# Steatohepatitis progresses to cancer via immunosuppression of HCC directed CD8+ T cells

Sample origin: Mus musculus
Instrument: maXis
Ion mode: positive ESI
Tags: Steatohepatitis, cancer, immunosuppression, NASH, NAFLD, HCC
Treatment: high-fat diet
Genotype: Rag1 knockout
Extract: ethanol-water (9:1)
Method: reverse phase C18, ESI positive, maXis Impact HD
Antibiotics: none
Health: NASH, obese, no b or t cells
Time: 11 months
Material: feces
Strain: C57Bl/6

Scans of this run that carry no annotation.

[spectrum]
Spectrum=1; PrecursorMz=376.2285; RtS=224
208.1386 Th, 999
229.1561 Th, 787
230.1556 Th, 271
132.1004 Th, 253
183.1483 Th, 236
120.0788 Th, 232
86.0948 Th, 215
374.1861 Th, 198
277.1421 Th, 191
120.0536 Th, 180
180.1376 Th, 166
227.1421 Th, 166
197.1353 Th, 163
179.1135 Th, 156
337.1727 Th, 153
288.7743 Th, 146
174.0960 Th, 142
215.1228 Th, 142
217.1394 Th, 139
263.1409 Th, 139
121.0809 Th, 132
193.1436 Th, 132

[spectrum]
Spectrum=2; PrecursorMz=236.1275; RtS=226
236.1267 Th, 999
219.1313 Th, 157
224.1030 Th, 86
234.0472 Th, 86
228.0730 Th, 81
190.0923 Th, 78
189.1288 Th, 74
156.0554 Th, 71
138.9684 Th, 69
111.0986 Th, 67
197.1353 Th, 62
95.0872 Th, 55
181.0856 Th, 55
219.0572 Th, 52
91.0523 Th, 50
217.1369 Th, 50
135.0825 Th, 38
177.0584 Th, 33
216.9888 Th, 33
159.1140 Th, 26

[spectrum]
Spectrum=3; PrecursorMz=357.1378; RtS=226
275.1663 Th, 999
229.1597 Th, 377
276.1671 Th, 205
357.1404 Th, 100
230.1678 Th, 88
215.1434 Th, 86
171.1168 Th, 84
136.0615 Th, 54
120.0799 Th, 47
355.2405 Th, 45
355.1584 Th, 41
355.1244 Th, 39
117.0677 Th, 39
159.1179 Th, 38
121.0650 Th, 37
151.0751 Th, 37
211.1486 Th, 36
160.1364 Th, 36
79.0530 Th, 35
291.1646 Th, 32
147.0813 Th, 29
182.0510 Th, 29

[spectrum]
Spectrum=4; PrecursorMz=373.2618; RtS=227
373.2591 Th, 999
144.0827 Th, 828
161.1094 Th, 424
274.1923 Th, 319
357.1342 Th, 215
371.2036 Th, 177
213.1612 Th, 160
357.1698 Th, 126
215.1437 Th, 121
356.2334 Th, 115
208.1318 Th, 105
353.2478 Th, 103
275.1649 Th, 94
229.1549 Th, 92
276.1983 Th, 77
170.0999 Th, 69
231.1228 Th, 66
211.1493 Th, 65
371.2530 Th, 65
197.1337 Th, 63
86.0951 Th, 62
100.0723 Th, 62

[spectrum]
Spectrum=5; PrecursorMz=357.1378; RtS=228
275.1652 Th, 999
229.1598 Th, 458
276.1685 Th, 183
357.1369 Th, 174
213.1591 Th, 133
230.1656 Th, 83
185.1324 Th, 72
171.1167 Th, 67
215.1450 Th, 60
311.1351 Th, 59
211.1494 Th, 57
173.0974 Th, 45
342.1718 Th, 44
146.1193 Th, 43
355.2412 Th, 41
86.0938 Th, 37
136.0642 Th, 36
240.1630 Th, 36
263.2373 Th, 36
193.1226 Th, 33
355.2122 Th, 31
236.1390 Th, 29

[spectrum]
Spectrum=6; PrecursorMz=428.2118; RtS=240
146.0274 Th, 999
428.2132 Th, 594
426.2895 Th, 138
120.0806 Th, 126
86.0944 Th, 96
148.0255 Th, 92
166.0869 Th, 91
221.1553 Th, 87
100.0216 Th, 84
426.1922 Th, 84
195.1379 Th, 79
204.0681 Th, 75
250.1547 Th, 71
201.1369 Th, 63
180.1033 Th, 60
136.0660 Th, 59
291.1920 Th, 59
163.1154 Th, 53
426.2428 Th, 53
147.1076 Th, 51
184.1163 Th, 51
213.1590 Th, 51

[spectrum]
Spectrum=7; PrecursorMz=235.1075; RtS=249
172.0854 Th, 999
194.0812 Th, 740
181.0925 Th, 426
224.1035 Th, 406
203.0850 Th, 330
163.0832 Th, 314
180.0802 Th, 309
199.1125 Th, 294
171.0845 Th, 259
185.0822 Th, 233
205.1241 Th, 228
204.0905 Th, 213
195.1180 Th, 208
202.1036 Th, 198
165.0206 Th, 183
215.0912 Th, 183
211.1115 Th, 177
164.0807 Th, 172
190.0988 Th, 172
172.0629 Th, 167
206.0886 Th, 162
105.0714 Th, 157

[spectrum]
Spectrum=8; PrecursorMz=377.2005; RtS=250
277.2159 Th, 999
151.1152 Th, 449
179.1458 Th, 306
295.2328 Th, 293
81.0681 Th, 268
99.0804 Th, 237
163.1121 Th, 233
189.1105 Th, 218
375.2347 Th, 205
209.1266 Th, 181
245.1421 Th, 173
111.0830 Th, 170
161.1325 Th, 166
358.1664 Th, 160
181.1255 Th, 151
133.1041 Th, 140
361.2061 Th, 136
120.0849 Th, 134
134.0358 Th, 127
131.0516 Th, 125
116.0691 Th, 119
97.0671 Th, 108

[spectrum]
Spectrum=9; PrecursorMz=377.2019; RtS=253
277.2177 Th, 999
375.2173 Th, 756
295.2289 Th, 619
151.1153 Th, 556
179.1461 Th, 356
296.2293 Th, 356
358.1785 Th, 340
181.1230 Th, 320
209.1175 Th, 306
339.1780 Th, 276
227.1308 Th, 243
259.2077 Th, 226
359.1950 Th, 213
163.1107 Th, 210
99.0806 Th, 206
328.2077 Th, 200
161.1304 Th, 190
145.1039 Th, 150
295.1946 Th, 150
203.1438 Th, 146
314.1889 Th, 143
139.1180 Th, 137

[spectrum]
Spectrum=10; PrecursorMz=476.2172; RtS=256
213.1240 Th, 999
267.1765 Th, 263
164.0376 Th, 209
214.1266 Th, 194
474.2522 Th, 172
313.1865 Th, 144
451.1737 Th, 140
186.0625 Th, 107
456.2454 Th, 107
351.1833 Th, 85
147.0787 Th, 77
146.0281 Th, 74
457.2540 Th, 74
458.2458 Th, 72
473.2731 Th, 70
249.1666 Th, 65
369.1878 Th, 64
122.0240 Th, 59
86.0949 Th, 56
201.1056 Th, 53
405.2582 Th, 51
415.1798 Th, 51

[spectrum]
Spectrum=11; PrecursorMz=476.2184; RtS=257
213.1275 Th, 999
313.1823 Th, 244
474.2587 Th, 228
456.2373 Th, 145
451.1650 Th, 123
164.0411 Th, 121
267.1772 Th, 115
225.1286 Th, 79
214.1278 Th, 72
474.3122 Th, 69
351.1854 Th, 59
439.2867 Th, 52
249.1671 Th, 51
457.2523 Th, 51
229.1084 Th, 47
333.1662 Th, 47
202.1107 Th, 46
271.1543 Th, 45
458.2448 Th, 44
122.0274 Th, 44
474.1933 Th, 44
369.1949 Th, 43

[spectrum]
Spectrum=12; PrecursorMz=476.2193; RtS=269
213.1279 Th, 999
117.0370 Th, 677
361.1606 Th, 636
164.0382 Th, 458
474.2710 Th, 402
476.2137 Th, 304
214.0921 Th, 299
267.1747 Th, 288
331.1708 Th, 224
474.3409 Th, 193
473.2645 Th, 190
333.1605 Th, 162
116.0708 Th, 144
432.2117 Th, 144
288.1576 Th, 139
211.1462 Th, 131
473.3336 Th, 129
474.2225 Th, 129
268.1799 Th, 126
422.3739 Th, 126
165.1304 Th, 124
86.0953 Th, 121

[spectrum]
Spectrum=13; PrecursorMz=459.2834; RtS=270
459.2886 Th, 999
285.1867 Th, 203
145.1020 Th, 164
84.0816 Th, 131
457.2261 Th, 127
301.2169 Th, 123
457.3005 Th, 123
131.0872 Th, 120
371.1526 Th, 120
195.1124 Th, 112
147.1100 Th, 101
417.1634 Th, 100
121.0846 Th, 98
336.1681 Th, 98
130.0869 Th, 92
132.0137 Th, 87
133.0999 Th, 87
439.2558 Th, 87
449.7544 Th, 87
457.2717 Th, 83
331.2294 Th, 77
412.1903 Th, 77

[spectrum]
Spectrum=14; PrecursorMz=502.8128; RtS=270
502.8121 Th, 999
215.1405 Th, 962
187.1467 Th, 530
274.1927 Th, 469
86.0956 Th, 391
500.2091 Th, 301
342.1866 Th, 295
501.3108 Th, 266
144.0836 Th, 264
136.0784 Th, 237
211.1450 Th, 210
120.0782 Th, 186
229.0970 Th, 183
387.2557 Th, 183
243.1361 Th, 166
371.2445 Th, 166
144.1046 Th, 161
159.0970 Th, 161
395.7379 Th, 156
485.3377 Th, 144
482.2956 Th, 142
485.2557 Th, 137

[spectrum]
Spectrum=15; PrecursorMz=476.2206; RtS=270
117.0370 Th, 999
214.0919 Th, 857
213.1211 Th, 747
361.1626 Th, 673
164.0411 Th, 430
476.2249 Th, 365
186.0953 Th, 343
267.1775 Th, 327
474.2417 Th, 242
249.1667 Th, 233
116.0737 Th, 226
351.1871 Th, 226
293.2126 Th, 220
313.1832 Th, 217
469.1871 Th, 207
214.1269 Th, 204
180.1061 Th, 184
458.2430 Th, 181
443.2773 Th, 178
474.3617 Th, 178
421.2256 Th, 175
458.2054 Th, 171

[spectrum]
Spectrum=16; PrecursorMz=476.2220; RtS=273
214.0910 Th, 999
361.1615 Th, 936
117.0374 Th, 666
213.1281 Th, 336
474.2465 Th, 279
476.2195 Th, 263
474.2691 Th, 260
279.1380 Th, 206
307.2542 Th, 206
457.2523 Th, 206
116.0695 Th, 197
361.2138 Th, 197
320.2227 Th, 182
474.1916 Th, 179
462.2929 Th, 170
187.1155 Th, 164
267.1772 Th, 154
425.2411 Th, 148
182.0821 Th, 142
459.2829 Th, 142
260.1349 Th, 136
474.3149 Th, 136

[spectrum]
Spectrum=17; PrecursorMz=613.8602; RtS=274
613.8642 Th, 999
345.2234 Th, 492
316.1185 Th, 443
232.1413 Th, 433
611.3406 Th, 384
245.0776 Th, 355
458.3040 Th, 337
180.1024 Th, 332
204.0891 Th, 322
86.0957 Th, 281
429.1948 Th, 255
612.3325 Th, 242
347.1833 Th, 201
203.1433 Th, 188
217.0817 Th, 183
213.1270 Th, 180
528.2643 Th, 180
185.1656 Th, 167
500.2640 Th, 152
518.2831 Th, 152
350.1520 Th, 149
197.1333 Th, 142

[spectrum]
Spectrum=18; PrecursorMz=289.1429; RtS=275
289.1397 Th, 999
234.1147 Th, 108
138.0703 Th, 102
241.2041 Th, 100
175.0712 Th, 98
269.1952 Th, 98
273.1456 Th, 90
239.0609 Th, 71
267.3054 Th, 71
99.0781 Th, 67
280.1671 Th, 67
123.1173 Th, 65
121.1030 Th, 61
175.1534 Th, 59
231.1130 Th, 59
132.1011 Th, 57
272.2112 Th, 57
146.0631 Th, 55
257.0782 Th, 55
226.1246 Th, 53
132.0656 Th, 51
164.1270 Th, 51

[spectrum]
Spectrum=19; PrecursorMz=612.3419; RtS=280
497.2743 Th, 999
180.1038 Th, 980
204.0873 Th, 892
303.1748 Th, 775
612.3378 Th, 698
287.1440 Th, 540
230.1172 Th, 534
202.1255 Th, 472
610.3309 Th, 361
183.1527 Th, 357
609.3333 Th, 284
469.2833 Th, 248
288.1467 Th, 237
384.1930 Th, 209
211.1433 Th, 207
205.0945 Th, 188
126.0552 Th, 184
184.1598 Th, 169
181.1069 Th, 166
470.2901 Th, 154
498.2898 Th, 149
555.2570 Th, 145

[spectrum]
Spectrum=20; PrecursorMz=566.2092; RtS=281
543.1940 Th, 999
445.2268 Th, 485
427.2139 Th, 246
544.1991 Th, 153
463.2354 Th, 149
409.2030 Th, 136
446.2254 Th, 125
525.1786 Th, 98
526.1815 Th, 47
464.2383 Th, 43
410.2097 Th, 42
428.2170 Th, 42
546.1973 Th, 41
563.3407 Th, 37
447.2429 Th, 34
563.3091 Th, 32
371.2550 Th, 30
283.1324 Th, 27
564.6140 Th, 27
159.1177 Th, 26
545.1722 Th, 25
264.1028 Th, 24

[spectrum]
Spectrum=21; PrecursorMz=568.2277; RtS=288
545.2104 Th, 999
411.2230 Th, 447
527.1985 Th, 433
429.2299 Th, 226
393.2119 Th, 225
546.2175 Th, 209
447.2449 Th, 186
528.2041 Th, 158
509.1995 Th, 137
412.2221 Th, 97
547.2104 Th, 96
465.2555 Th, 89
430.2331 Th, 81
394.2176 Th, 63
321.1377 Th, 48
448.2454 Th, 39
491.1698 Th, 39
529.1878 Th, 37
355.2649 Th, 36
510.1913 Th, 34
373.2772 Th, 34
391.2832 Th, 32

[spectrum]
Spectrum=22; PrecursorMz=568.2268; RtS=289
545.2112 Th, 999
527.2009 Th, 599
411.2241 Th, 424
429.2353 Th, 355
393.2105 Th, 223
546.2112 Th, 197
447.2425 Th, 177
509.1938 Th, 106
528.2054 Th, 99
430.2328 Th, 97
355.2634 Th, 91
412.2259 Th, 90
465.2566 Th, 87
373.2778 Th, 80
394.2144 Th, 69
547.2120 Th, 63
374.2788 Th, 56
448.2477 Th, 55
449.2487 Th, 43
337.2491 Th, 39
496.3254 Th, 38
510.1882 Th, 35

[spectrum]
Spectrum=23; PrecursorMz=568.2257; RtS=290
545.2095 Th, 999
527.1995 Th, 652
411.2210 Th, 519
429.2318 Th, 379
447.2431 Th, 283
393.2126 Th, 219
546.2153 Th, 185
528.2051 Th, 141
394.2154 Th, 106
412.2234 Th, 99
430.2366 Th, 92
448.2415 Th, 88
509.1865 Th, 82
547.2138 Th, 64
566.3719 Th, 61
529.1984 Th, 55
465.2505 Th, 53
491.1781 Th, 51
373.2780 Th, 35
492.1807 Th, 29
487.3130 Th, 26
413.2311 Th, 24

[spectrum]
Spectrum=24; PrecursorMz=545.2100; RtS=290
545.2092 Th, 999
429.3017 Th, 805
355.2648 Th, 454
411.2872 Th, 334
430.3039 Th, 301
429.2358 Th, 288
527.1904 Th, 255
373.2718 Th, 244
411.2234 Th, 229
447.2343 Th, 196
427.1915 Th, 181
430.2283 Th, 135
144.1048 Th, 124
431.3128 Th, 124
543.1678 Th, 113
237.1649 Th, 111
412.2987 Th, 107
542.1826 Th, 107
305.0971 Th, 100
409.1718 Th, 100
527.3586 Th, 100
354.1663 Th, 98

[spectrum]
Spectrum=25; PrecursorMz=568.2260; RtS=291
545.2101 Th, 999
527.1973 Th, 405
411.2229 Th, 345
429.2352 Th, 299
546.2090 Th, 235
447.2472 Th, 179
393.2144 Th, 171
412.2244 Th, 140
528.2012 Th, 133
509.1881 Th, 107
394.2145 Th, 106
465.2559 Th, 97
547.2148 Th, 80
430.2373 Th, 67
529.2001 Th, 47
448.2497 Th, 45
373.2799 Th, 43
510.2001 Th, 39
566.3726 Th, 39
355.2638 Th, 36
491.1823 Th, 36
447.2100 Th, 33

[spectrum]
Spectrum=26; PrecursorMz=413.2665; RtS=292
413.2654 Th, 999
278.1899 Th, 86
314.2033 Th, 79
397.3289 Th, 77
233.1389 Th, 72
259.1420 Th, 69
155.1095 Th, 65
304.1965 Th, 60
107.0525 Th, 57
247.1451 Th, 57
411.2393 Th, 55
269.1777 Th, 54
303.1564 Th, 54
328.1561 Th, 54
102.0301 Th, 51
153.0937 Th, 51
175.1174 Th, 51
235.1420 Th, 51
355.2666 Th, 51
210.1562 Th, 49
349.1821 Th, 48
379.1639 Th, 48

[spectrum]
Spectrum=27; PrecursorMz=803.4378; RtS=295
355.2655 Th, 999
373.2743 Th, 822
374.2770 Th, 368
356.2636 Th, 194
391.2811 Th, 127
375.2852 Th, 72
269.1912 Th, 60
705.4682 Th, 57
316.1985 Th, 54
800.4144 Th, 46
446.2568 Th, 44
86.0985 Th, 42
245.1552 Th, 41
392.2804 Th, 41
800.8881 Th, 41
682.8592 Th, 41
337.2532 Th, 38
801.4949 Th, 35
167.0900 Th, 34
261.1887 Th, 34
227.1484 Th, 32
273.1944 Th, 32

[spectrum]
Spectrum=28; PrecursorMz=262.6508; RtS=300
233.1376 Th, 999
261.1365 Th, 988
242.1414 Th, 714
170.0813 Th, 637
215.1181 Th, 615
254.1404 Th, 604
251.1394 Th, 571
170.0650 Th, 461
135.0641 Th, 417
183.0834 Th, 417
152.0197 Th, 395
244.8280 Th, 384
157.0717 Th, 373
224.1232 Th, 373
189.1218 Th, 351
121.0993 Th, 340
178.1285 Th, 329
196.0968 Th, 329
203.1795 Th, 329
214.2197 Th, 329
256.9018 Th, 329
147.0779 Th, 318

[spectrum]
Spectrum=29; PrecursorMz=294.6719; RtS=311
272.1632 Th, 999
223.1115 Th, 876
232.1173 Th, 862
131.9754 Th, 725
161.1156 Th, 698
177.0850 Th, 602
201.1047 Th, 575
215.0982 Th, 561
125.0926 Th, 547
236.1594 Th, 493
115.9666 Th, 479
251.1866 Th, 465
253.1093 Th, 465
282.1800 Th, 452
139.1133 Th, 438
183.1454 Th, 438
184.0774 Th, 438
117.0722 Th, 424
157.0142 Th, 424
243.8600 Th, 424
244.1219 Th, 424
214.0848 Th, 410

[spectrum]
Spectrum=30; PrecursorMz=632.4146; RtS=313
632.4149 Th, 999
465.2512 Th, 911
373.2759 Th, 821
355.2640 Th, 694
447.2350 Th, 593
429.2319 Th, 398
315.1972 Th, 393
374.2850 Th, 270
411.2241 Th, 228
269.1896 Th, 218
466.2574 Th, 215
483.2563 Th, 195
448.2589 Th, 175
463.2410 Th, 173
297.1830 Th, 163
301.1536 Th, 163
630.3331 Th, 163
251.1789 Th, 155
469.2605 Th, 145
81.0687 Th, 143
412.2213 Th, 143
355.2308 Th, 140

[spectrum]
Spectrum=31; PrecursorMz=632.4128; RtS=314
355.2682 Th, 999
632.4143 Th, 955
373.2766 Th, 655
465.2548 Th, 469
315.1982 Th, 460
445.2263 Th, 414
481.2482 Th, 381
447.2441 Th, 344
356.2664 Th, 329
463.2344 Th, 316
374.2807 Th, 254
337.2513 Th, 189
466.2555 Th, 189
371.2081 Th, 142
269.1950 Th, 133
316.2008 Th, 125
391.2875 Th, 120
427.2162 Th, 120
622.4020 Th, 115
464.2476 Th, 114
446.2311 Th, 113
430.2412 Th, 105

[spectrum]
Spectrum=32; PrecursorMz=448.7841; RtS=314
447.2478 Th, 999
355.2607 Th, 921
413.3083 Th, 765
373.2758 Th, 681
119.0878 Th, 505
418.7672 Th, 488
353.2470 Th, 448
419.2670 Th, 407
159.1194 Th, 399
427.2136 Th, 372
431.3157 Th, 364
409.2502 Th, 358
271.2051 Th, 355
410.2546 Th, 355
437.2748 Th, 347
389.2710 Th, 344
409.7542 Th, 309
371.2536 Th, 277
427.2632 Th, 271
173.1339 Th, 269
374.2787 Th, 266
446.2812 Th, 263

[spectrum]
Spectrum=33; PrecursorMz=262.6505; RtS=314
241.1311 Th, 999
232.1235 Th, 494
250.1384 Th, 475
223.1228 Th, 388
224.1250 Th, 259
242.1386 Th, 254
243.0143 Th, 161
233.1321 Th, 142
200.1113 Th, 136
196.1116 Th, 120
163.0704 Th, 106
243.1315 Th, 106
203.0997 Th, 98
95.0875 Th, 93
186.1821 Th, 90
187.0320 Th, 90
256.0937 Th, 87
131.0479 Th, 85
201.1099 Th, 85
169.0692 Th, 76
170.0747 Th, 76
98.0977 Th, 74

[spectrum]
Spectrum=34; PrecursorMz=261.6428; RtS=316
241.1308 Th, 999
250.1346 Th, 390
232.1239 Th, 389
223.1176 Th, 297
214.1143 Th, 107
133.1082 Th, 90
242.1386 Th, 88
95.0897 Th, 71
178.0767 Th, 71
201.1171 Th, 69
169.0709 Th, 65
170.1112 Th, 65
191.1059 Th, 63
129.0692 Th, 61
171.0857 Th, 57
182.1002 Th, 57
222.0773 Th, 57
196.1018 Th, 55
163.0614 Th, 54
231.0998 Th, 52
240.1133 Th, 52
142.0688 Th, 50

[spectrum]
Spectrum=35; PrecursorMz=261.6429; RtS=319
241.1295 Th, 999
250.1365 Th, 454
205.1075 Th, 274
232.1233 Th, 218
256.2310 Th, 144
197.9264 Th, 134
223.0654 Th, 123
184.0972 Th, 116
201.0831 Th, 116
183.0739 Th, 113
193.0504 Th, 113
214.1135 Th, 106
157.1019 Th, 102
197.0456 Th, 91
199.1145 Th, 91
253.1402 Th, 88
95.0836 Th, 84
223.1162 Th, 84
200.1498 Th, 74
207.0727 Th, 74
213.0123 Th, 74
144.0799 Th, 70

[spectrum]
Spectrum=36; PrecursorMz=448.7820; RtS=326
446.2839 Th, 999
447.2442 Th, 513
446.7849 Th, 403
437.2742 Th, 341
355.2638 Th, 199
437.7772 Th, 199
419.2729 Th, 189
428.2756 Th, 138
430.2296 Th, 138
429.2244 Th, 122
410.2603 Th, 102
107.0847 Th, 89
411.2180 Th, 89
448.7862 Th, 85
410.7656 Th, 79
350.2394 Th, 73
437.1624 Th, 69
412.2220 Th, 66
177.1281 Th, 65
436.7665 Th, 65
195.1392 Th, 63
213.1580 Th, 63

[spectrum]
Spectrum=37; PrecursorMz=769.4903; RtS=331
279.2328 Th, 999
280.2353 Th, 233
373.2713 Th, 111
355.2616 Th, 97
353.2480 Th, 86
371.2649 Th, 72
123.1161 Th, 67
137.1352 Th, 61
391.2805 Th, 59
195.1445 Th, 52
356.2681 Th, 47
81.0677 Th, 40
407.2809 Th, 35
374.2755 Th, 34
344.1915 Th, 34
95.0861 Th, 33
151.1480 Th, 29
237.1900 Th, 28
281.2453 Th, 28
173.1310 Th, 27
373.2303 Th, 27
411.2461 Th, 26

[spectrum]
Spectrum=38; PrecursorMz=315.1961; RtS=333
147.0815 Th, 999
315.2005 Th, 672
148.0859 Th, 145
144.1010 Th, 137
269.1899 Th, 90
187.1120 Th, 80
271.2100 Th, 70
119.0512 Th, 61
263.1409 Th, 60
253.1546 Th, 56
273.1917 Th, 52
289.2197 Th, 49
187.1547 Th, 48
299.1969 Th, 47
163.1111 Th, 46
147.0377 Th, 45
131.0912 Th, 44
137.1392 Th, 43
135.1201 Th, 41
267.1802 Th, 40
313.1324 Th, 40
145.1010 Th, 39

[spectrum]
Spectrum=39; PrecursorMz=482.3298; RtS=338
464.3174 Th, 999
482.3280 Th, 768
353.1992 Th, 742
480.3159 Th, 690
335.1912 Th, 603
75.0259 Th, 477
462.3055 Th, 327
446.3119 Th, 279
317.1810 Th, 228
465.3227 Th, 198
371.2114 Th, 193
335.2379 Th, 182
92.0520 Th, 177
428.3068 Th, 165
463.3077 Th, 160
447.3065 Th, 152
223.1516 Th, 120
354.2079 Th, 119
434.3232 Th, 119
337.2563 Th, 118
95.0845 Th, 99
145.1032 Th, 96

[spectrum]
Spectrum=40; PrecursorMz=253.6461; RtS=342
224.1251 Th, 999
242.1356 Th, 607
233.1372 Th, 420
251.1500 Th, 222
206.1157 Th, 201
147.1183 Th, 138
178.0737 Th, 134
150.0720 Th, 127
215.1189 Th, 127
217.0833 Th, 124
160.0681 Th, 120
233.0761 Th, 120
170.0762 Th, 117
200.0680 Th, 117
161.1375 Th, 113
225.1340 Th, 109
174.1392 Th, 99
189.1643 Th, 92
193.1096 Th, 92
213.0939 Th, 92
217.1640 Th, 92
236.1417 Th, 92

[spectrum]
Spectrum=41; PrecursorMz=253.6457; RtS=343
242.1394 Th, 999
224.1268 Th, 800
206.1187 Th, 588
215.1212 Th, 425
233.1285 Th, 347
217.1625 Th, 312
161.1297 Th, 248
205.1621 Th, 241
116.0032 Th, 234
160.1245 Th, 234
182.1079 Th, 234
194.1016 Th, 220
77.0376 Th, 213
137.0515 Th, 213
246.8443 Th, 213
132.0445 Th, 205
183.0849 Th, 205
251.1373 Th, 205
170.0771 Th, 198
250.0329 Th, 198
167.0201 Th, 191
221.1952 Th, 184

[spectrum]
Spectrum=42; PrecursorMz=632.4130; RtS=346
355.2648 Th, 999
465.2532 Th, 579
632.4141 Th, 331
447.2446 Th, 311
373.2758 Th, 234
356.2686 Th, 224
429.2315 Th, 198
411.2212 Th, 156
466.2552 Th, 152
623.4054 Th, 140
483.2622 Th, 130
623.9128 Th, 112
393.2129 Th, 98
430.2407 Th, 80
448.2466 Th, 72
374.2796 Th, 64
247.1720 Th, 53
412.2254 Th, 53
428.2663 Th, 51
337.2546 Th, 48
357.2769 Th, 45
614.9001 Th, 45

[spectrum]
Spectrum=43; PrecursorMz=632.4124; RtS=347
355.2635 Th, 999
465.2542 Th, 675
632.4145 Th, 653
373.2730 Th, 474
447.2439 Th, 390
411.2238 Th, 343
356.2654 Th, 338
623.4066 Th, 313
466.2579 Th, 290
429.2313 Th, 245
483.2658 Th, 198
623.9120 Th, 159
374.2773 Th, 145
393.2103 Th, 128
614.3980 Th, 109
448.2451 Th, 103
428.2716 Th, 100
624.4102 Th, 86
213.1648 Th, 82
430.2284 Th, 79
419.2667 Th, 74
437.2817 Th, 70

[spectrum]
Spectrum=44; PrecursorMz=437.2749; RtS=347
355.2642 Th, 999
356.2650 Th, 364
409.1837 Th, 334
427.1994 Th, 295
373.2736 Th, 245
374.2725 Th, 147
435.3314 Th, 139
435.2851 Th, 126
410.2706 Th, 115
227.1795 Th, 113
409.2377 Th, 110
411.2209 Th, 108
392.2245 Th, 97
410.1829 Th, 91
416.3210 Th, 87
400.1129 Th, 85
135.1235 Th, 84
227.1258 Th, 84
212.1537 Th, 78
123.1167 Th, 76
400.2227 Th, 76
400.7328 Th, 74

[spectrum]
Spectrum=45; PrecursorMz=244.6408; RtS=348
242.1390 Th, 999
233.1319 Th, 993
224.1263 Th, 482
215.1209 Th, 207
107.0861 Th, 104
170.0816 Th, 65
224.0907 Th, 55
177.0894 Th, 54
169.0747 Th, 53
187.0906 Th, 48
135.1224 Th, 44
206.1168 Th, 44
197.1084 Th, 38
210.1127 Th, 38
152.0671 Th, 37
185.1328 Th, 36
215.0599 Th, 36
130.0942 Th, 35
217.0772 Th, 35
214.1104 Th, 34
79.0511 Th, 34
184.0959 Th, 34

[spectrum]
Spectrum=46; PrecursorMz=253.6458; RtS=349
242.1372 Th, 999
224.1295 Th, 655
233.1329 Th, 516
215.1288 Th, 236
206.1070 Th, 216
244.1221 Th, 196
251.1362 Th, 148
173.1406 Th, 132
135.0831 Th, 124
175.1558 Th, 120
235.1336 Th, 116
175.1107 Th, 112
213.0833 Th, 112
241.1301 Th, 112
224.8680 Th, 108
147.1187 Th, 104
216.0896 Th, 104
170.0769 Th, 100
207.0089 Th, 96
241.9220 Th, 96
191.1025 Th, 88
213.1620 Th, 88

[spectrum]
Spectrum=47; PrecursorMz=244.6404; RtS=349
242.1385 Th, 999
233.1321 Th, 759
224.1290 Th, 375
206.1138 Th, 120
215.1198 Th, 96
235.1270 Th, 93
185.1314 Th, 65
205.0980 Th, 60
173.1330 Th, 59
219.0683 Th, 57
225.1191 Th, 57
217.1202 Th, 53
148.0733 Th, 51
208.1181 Th, 51
115.0600 Th, 49
170.0769 Th, 48
184.1295 Th, 48
207.1248 Th, 48
227.1457 Th, 48
129.0630 Th, 47
169.0728 Th, 47
185.0506 Th, 47

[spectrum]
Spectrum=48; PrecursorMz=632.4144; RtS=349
355.2656 Th, 999
632.4161 Th, 659
465.2544 Th, 450
373.2753 Th, 422
447.2460 Th, 339
356.2675 Th, 278
429.2310 Th, 210
623.4044 Th, 197
623.9114 Th, 183
466.2555 Th, 120
374.2756 Th, 103
428.2699 Th, 81
437.2752 Th, 77
428.7695 Th, 72
614.4046 Th, 71
614.9052 Th, 70
483.2664 Th, 66
624.4135 Th, 66
411.2236 Th, 65
357.2681 Th, 62
448.2547 Th, 62
430.2350 Th, 58

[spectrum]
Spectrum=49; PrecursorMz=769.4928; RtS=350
355.2652 Th, 999
373.2748 Th, 827
279.2338 Th, 299
356.2699 Th, 197
374.2824 Th, 155
391.2896 Th, 92
280.2407 Th, 61
337.2592 Th, 55
247.1767 Th, 53
245.1571 Th, 47
213.1633 Th, 42
259.1682 Th, 41
199.1489 Th, 40
273.1903 Th, 39
359.2318 Th, 36
147.1170 Th, 32
159.1192 Th, 31
357.2723 Th, 28
751.4781 Th, 27
769.4919 Th, 27
149.0987 Th, 25
319.2477 Th, 24

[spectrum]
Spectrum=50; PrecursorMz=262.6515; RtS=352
242.1358 Th, 999
233.1321 Th, 757
224.1273 Th, 693
251.1419 Th, 153
254.1513 Th, 152
215.1254 Th, 130
261.1275 Th, 94
190.0921 Th, 82
206.1151 Th, 76
217.0689 Th, 66
242.1082 Th, 52
211.1229 Th, 50
234.1367 Th, 47
235.1944 Th, 47
218.1239 Th, 46
233.8626 Th, 46
229.0891 Th, 44
153.1320 Th, 43
169.0745 Th, 43
144.0554 Th, 40
183.0880 Th, 40
250.1031 Th, 40

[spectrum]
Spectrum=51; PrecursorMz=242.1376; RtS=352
242.1364 Th, 999
233.1320 Th, 986
224.1284 Th, 560
215.1169 Th, 171
239.1859 Th, 127
170.0801 Th, 125
169.0738 Th, 105
197.0975 Th, 105
223.1682 Th, 84
152.0685 Th, 66
229.1264 Th, 66
91.0564 Th, 62
196.0990 Th, 61
168.0794 Th, 59
171.1209 Th, 59
192.1202 Th, 59
86.0883 Th, 57
172.1082 Th, 55
179.0879 Th, 55
197.1204 Th, 55
225.1712 Th, 50
115.9786 Th, 48

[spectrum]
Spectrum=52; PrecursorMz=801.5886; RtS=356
355.2658 Th, 999
373.2745 Th, 768
356.2703 Th, 311
374.2794 Th, 214
391.2866 Th, 208
357.2836 Th, 125
409.2989 Th, 63
410.3242 Th, 61
392.2889 Th, 60
245.1548 Th, 55
375.2798 Th, 45
247.1703 Th, 43
255.2141 Th, 40
212.1153 Th, 40
337.2555 Th, 38
389.2472 Th, 38
193.1244 Th, 38
393.2456 Th, 38
799.4355 Th, 38
801.5883 Th, 33
353.2501 Th, 32
374.2384 Th, 32

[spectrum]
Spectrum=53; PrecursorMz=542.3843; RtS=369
542.3849 Th, 999
162.1132 Th, 55
183.1194 Th, 43
523.2714 Th, 37
173.1396 Th, 35
539.2775 Th, 34
540.3707 Th, 34
163.0785 Th, 33
211.1458 Th, 33
483.2937 Th, 31
507.3395 Th, 31
249.1787 Th, 30
286.1897 Th, 30
507.5328 Th, 28
312.2024 Th, 28
540.3143 Th, 28
150.1350 Th, 26
227.1166 Th, 26
243.0771 Th, 26
335.2588 Th, 25
499.4711 Th, 25
187.1158 Th, 23

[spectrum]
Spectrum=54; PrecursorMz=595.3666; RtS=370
180.1036 Th, 999
188.0716 Th, 591
595.3643 Th, 451
559.3556 Th, 412
541.3397 Th, 381
303.1745 Th, 342
337.2556 Th, 315
577.3694 Th, 291
205.0984 Th, 281
319.2448 Th, 155
542.3571 Th, 135
304.1753 Th, 129
560.3636 Th, 127
593.3303 Th, 124
578.3685 Th, 121
159.0947 Th, 116
593.4111 Th, 114
305.1935 Th, 109
470.2737 Th, 92
213.1645 Th, 85
185.1340 Th, 81
189.1665 Th, 81

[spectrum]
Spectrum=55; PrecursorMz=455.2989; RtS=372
455.2970 Th, 999
453.1868 Th, 118
453.2939 Th, 62
453.2541 Th, 42
371.2628 Th, 40
144.1064 Th, 39
151.1153 Th, 34
159.1195 Th, 31
322.8414 Th, 30
169.1068 Th, 30
353.2161 Th, 29
323.1476 Th, 28
357.2768 Th, 28
416.1587 Th, 27
119.0758 Th, 26
435.2453 Th, 26
319.1359 Th, 25
356.3766 Th, 25
255.1672 Th, 24
391.1564 Th, 24
418.2402 Th, 24
163.1155 Th, 23

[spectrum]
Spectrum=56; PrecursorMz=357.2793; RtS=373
355.2621 Th, 999
81.0691 Th, 959
221.1524 Th, 932
149.1379 Th, 719
85.0275 Th, 706
121.0993 Th, 706
207.1412 Th, 679
95.0862 Th, 613
339.2563 Th, 613
131.0883 Th, 586
135.1180 Th, 586
165.1625 Th, 573
187.1496 Th, 573
277.2186 Th, 573
300.2277 Th, 533
223.1712 Th, 506
301.2336 Th, 506
123.1238 Th, 453
125.0948 Th, 453
211.1545 Th, 453
213.0980 Th, 453
176.1400 Th, 440

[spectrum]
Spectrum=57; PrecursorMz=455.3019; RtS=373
455.3013 Th, 999
453.2840 Th, 110
453.1960 Th, 77
453.2476 Th, 53
373.8017 Th, 29
440.2325 Th, 28
423.3193 Th, 27
381.2723 Th, 26
409.6669 Th, 26
434.3356 Th, 24
357.2076 Th, 22
154.1226 Th, 22
437.2202 Th, 22
453.3861 Th, 22
416.2528 Th, 21
420.2120 Th, 21
172.1371 Th, 20
336.2400 Th, 20
380.3076 Th, 20
225.1134 Th, 19
81.0684 Th, 19
313.2784 Th, 19

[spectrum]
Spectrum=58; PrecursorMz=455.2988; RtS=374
455.2997 Th, 999
453.1906 Th, 77
419.2892 Th, 61
359.2886 Th, 58
244.1799 Th, 51
435.2815 Th, 47
435.3304 Th, 47
438.3026 Th, 47
371.2572 Th, 45
453.3548 Th, 44
399.3111 Th, 42
334.6869 Th, 41
375.1782 Th, 41
413.2541 Th, 41
438.3485 Th, 41
251.0715 Th, 40
375.3198 Th, 39
377.2753 Th, 39
453.2792 Th, 39
178.0474 Th, 37
298.1423 Th, 37
189.0688 Th, 36

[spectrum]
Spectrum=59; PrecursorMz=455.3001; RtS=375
455.2987 Th, 999
453.2523 Th, 108
119.0857 Th, 71
429.2332 Th, 70
301.2172 Th, 59
453.3047 Th, 57
233.1635 Th, 55
393.2448 Th, 55
109.0693 Th, 53
419.2366 Th, 52
122.0968 Th, 49
251.1427 Th, 49
305.2316 Th, 49
408.3444 Th, 49
107.0908 Th, 48
418.2503 Th, 48
421.2919 Th, 48
437.3028 Th, 48
190.1033 Th, 46
380.1015 Th, 46
157.0741 Th, 45
352.2620 Th, 45

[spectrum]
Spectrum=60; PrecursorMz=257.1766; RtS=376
229.1445 Th, 999
147.1177 Th, 369
233.1279 Th, 365
211.1387 Th, 353
215.1198 Th, 325
224.1239 Th, 325
239.2087 Th, 273
245.1423 Th, 257
242.1393 Th, 217
236.1368 Th, 209
166.1354 Th, 177
165.0760 Th, 173
206.1186 Th, 148
119.0877 Th, 144
237.1444 Th, 144
224.8478 Th, 140
254.1491 Th, 136
164.0794 Th, 132
201.1411 Th, 132
216.1413 Th, 132
227.0823 Th, 132
225.1386 Th, 124

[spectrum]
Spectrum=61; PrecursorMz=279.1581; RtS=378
279.1620 Th, 999
225.1326 Th, 280
235.1406 Th, 250
109.1007 Th, 207
135.1150 Th, 200
234.1372 Th, 188
237.1401 Th, 158
171.0946 Th, 146
122.0253 Th, 142
142.0641 Th, 142
157.0684 Th, 138
84.0792 Th, 135
216.1382 Th, 135
263.1131 Th, 119
95.0928 Th, 115
217.0644 Th, 115
228.0380 Th, 115
261.1421 Th, 111
261.2133 Th, 111
273.1142 Th, 111
112.0880 Th, 108
153.0764 Th, 104

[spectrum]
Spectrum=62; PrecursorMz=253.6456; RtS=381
224.1238 Th, 999
233.1322 Th, 675
187.0894 Th, 324
91.0530 Th, 314
113.1307 Th, 305
224.8817 Th, 305
245.1425 Th, 287
99.0814 Th, 278
213.0485 Th, 278
232.1263 Th, 278
205.0986 Th, 250
211.1490 Th, 250
190.0981 Th, 240
244.8613 Th, 231
148.1062 Th, 222
211.0767 Th, 204
119.0829 Th, 194
125.0961 Th, 194
189.1240 Th, 194
199.1104 Th, 176
203.0611 Th, 176
195.1160 Th, 157

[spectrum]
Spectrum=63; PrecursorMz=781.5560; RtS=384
391.2857 Th, 999
373.2749 Th, 325
309.2588 Th, 305
355.2664 Th, 305
392.2873 Th, 238
374.2758 Th, 115
356.2681 Th, 76
337.2554 Th, 73
310.2582 Th, 61
357.2750 Th, 48
338.2605 Th, 48
389.2664 Th, 45
234.1596 Th, 32
319.2465 Th, 30
203.1811 Th, 30
375.2916 Th, 30
393.2871 Th, 29
327.2723 Th, 27
199.1486 Th, 25
393.2274 Th, 25
262.1582 Th, 23
421.2704 Th, 22
